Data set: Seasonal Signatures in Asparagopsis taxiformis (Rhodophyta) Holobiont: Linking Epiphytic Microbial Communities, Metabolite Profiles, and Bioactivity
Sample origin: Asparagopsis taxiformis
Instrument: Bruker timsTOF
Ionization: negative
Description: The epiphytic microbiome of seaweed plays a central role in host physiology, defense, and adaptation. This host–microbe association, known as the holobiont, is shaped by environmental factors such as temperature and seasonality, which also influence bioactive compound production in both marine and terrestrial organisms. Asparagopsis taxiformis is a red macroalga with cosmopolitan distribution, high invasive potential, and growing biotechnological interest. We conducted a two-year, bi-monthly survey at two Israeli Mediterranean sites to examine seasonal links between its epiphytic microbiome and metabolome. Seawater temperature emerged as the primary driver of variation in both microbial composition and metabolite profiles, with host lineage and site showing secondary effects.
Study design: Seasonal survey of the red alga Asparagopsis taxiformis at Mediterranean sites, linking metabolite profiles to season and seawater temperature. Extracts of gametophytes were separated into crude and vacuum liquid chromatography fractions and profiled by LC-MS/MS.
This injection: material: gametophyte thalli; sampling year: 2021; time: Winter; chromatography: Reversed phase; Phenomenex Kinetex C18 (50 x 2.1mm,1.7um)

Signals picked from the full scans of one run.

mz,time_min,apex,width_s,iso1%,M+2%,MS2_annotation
100.986,5.74,3.8e3,69,-,-,
327.088,5.76,3.0e3,6,-,-,
312.915,5.79,5.0e3,146,-,-,
440.861,5.79,3.7e3,135,-,-,
294.904,5.81,9.6e3,150,-,-,
219.139,5.83,2.0e4,7,21,-,
206.950,5.94,9.5e3,168,-,-,
401.198,5.96,1.7e4,19,25,-,
290.953,5.96,4.9e3,6,-,-,
379.216,5.98,3.1e4,19,-,-,
122.968,6.01,8.6e3,155,-,-,
380.220,6.03,7.5e3,18,-,-,
441.191,6.03,5.0e3,19,-,-,
507.163,6.03,4.4e3,19,-,-,
171.139,6.05,1.2e4,7,10,-,
270.208,6.09,1.3e4,10,18,-,
209.155,6.12,3.2e3,10,-,-,
335.223,6.14,9.0e3,15,23,-,
350.871,6.16,2.9e3,139,-,-,
277.181,6.17,8.5e3,6,-,-,
497.252,6.17,6.9e3,6,22,-,
257.176,6.19,4.6e3,6,-,-,
545.253,6.21,1.3e4,24,29,-,
204.914,6.22,3.2e3,147,-,-,
206.155,6.24,5.4e3,8,-,-,
235.122,6.28,2.9e4,7,18,-,
221.155,6.28,1.7e4,7,-,-,
292.192,6.28,9.8e3,7,23,-,C17H26NO3-
352.213,6.28,3.3e3,6,-,-,
188.940,6.34,2.3e4,174,-,-,
228.932,6.36,1.3e4,166,-,-,
703.175,6.38,3.7e3,23,32,-,
140.978,6.38,3.2e3,149,-,-,
315.255,6.40,1.8e4,7,19,-,
453.253,6.40,1.8e4,24,22,9,
337.238,6.40,3.0e3,16,-,-,
583.289,6.45,3.0e3,7,-,-,
497.252,6.54,6.3e3,6,-,-,
559.268,6.56,1.4e4,18,30,-,
271.228,6.56,5.4e3,15,-,-,
525.284,6.59,1.8e4,8,33,-,
717.191,6.59,5.4e3,14,32,-,
547.267,6.59,3.5e3,15,-,-,
527.254,6.61,9.3e4,6,25,-,
367.217,6.61,4.7e4,7,20,-,
549.235,6.61,1.4e4,7,27,-,
571.218,6.61,7.6e3,7,-,-,
611.210,6.61,5.0e3,7,-,-,
389.198,6.61,4.0e3,7,-,-,
677.182,6.61,3.3e3,7,-,-,
445.187,6.64,3.8e4,8,29,-,
265.109,6.64,1.1e4,8,-,-,
771.339,6.64,7.5e3,6,-,-,
365.201,6.64,4.7e3,8,-,-,
385.166,6.64,3.8e3,9,-,-,
115.040,6.64,3.7e3,6,-,-,
431.171,6.64,3.3e3,6,-,-,
265.148,6.66,7.1e4,8,13,-,
297.153,6.66,2.3e4,9,19,-,
145.051,6.66,6.4e3,8,-,-,
455.243,6.66,6.0e3,9,-,-,
277.185,6.69,8.8e4,18,16,5,
298.239,6.69,1.5e4,6,-,-,
334.207,6.69,7.5e3,8,-,-,
423.142,6.69,4.5e3,18,-,-,
337.206,6.71,1.8e4,7,18,-,
317.178,6.71,6.5e3,18,-,-,
601.270,6.71,6.5e3,9,-,-,
553.270,6.76,1.2e4,7,30,-,
711.192,6.76,6.0e3,7,-,-,
529.258,6.79,1.5e5,7,30,6,LPG 20:5; C26H43O9P [M-H]-
551.240,6.79,1.5e4,9,31,-,
573.222,6.79,8.1e3,9,-,-,
335.224,6.79,7.8e3,10,23,-,
295.228,6.79,3.3e3,9,-,-,
595.204,6.79,3.1e3,7,-,-,
687.181,6.81,4.8e4,13,30,-,
269.133,6.81,1.5e4,7,36,-,
269.213,6.81,7.9e3,10,-,-,
267.026,6.81,4.2e3,9,-,-,
759.192,6.81,2.9e3,12,-,-,
639.180,6.84,1.1e4,7,-,-,
395.244,6.84,6.0e3,7,-,-,
709.162,6.84,5.2e3,13,38,-,
594.964,6.86,4.6e3,6,-,-,
270.141,6.88,4.1e4,7,31,-,
845.103,6.88,6.6e3,10,32,-,
271.141,6.88,5.4e3,7,-,-,
563.269,6.88,4.3e3,9,-,-,
311.169,6.91,6.2e4,10,18,5,
563.219,6.91,1.2e4,9,30,41,
433.260,6.91,6.4e3,7,-,-,
389.189,6.91,5.2e3,6,-,-,
312.255,6.91,3.0e3,6,-,-,
351.222,6.93,5.9e4,6,18,6,
342.265,6.93,5.0e3,8,-,-,
373.203,6.93,4.3e3,9,-,-,
413.196,6.93,3.5e3,10,-,-,
291.200,6.96,1.3e5,19,17,5,
309.175,6.96,1.7e4,6,-,-,
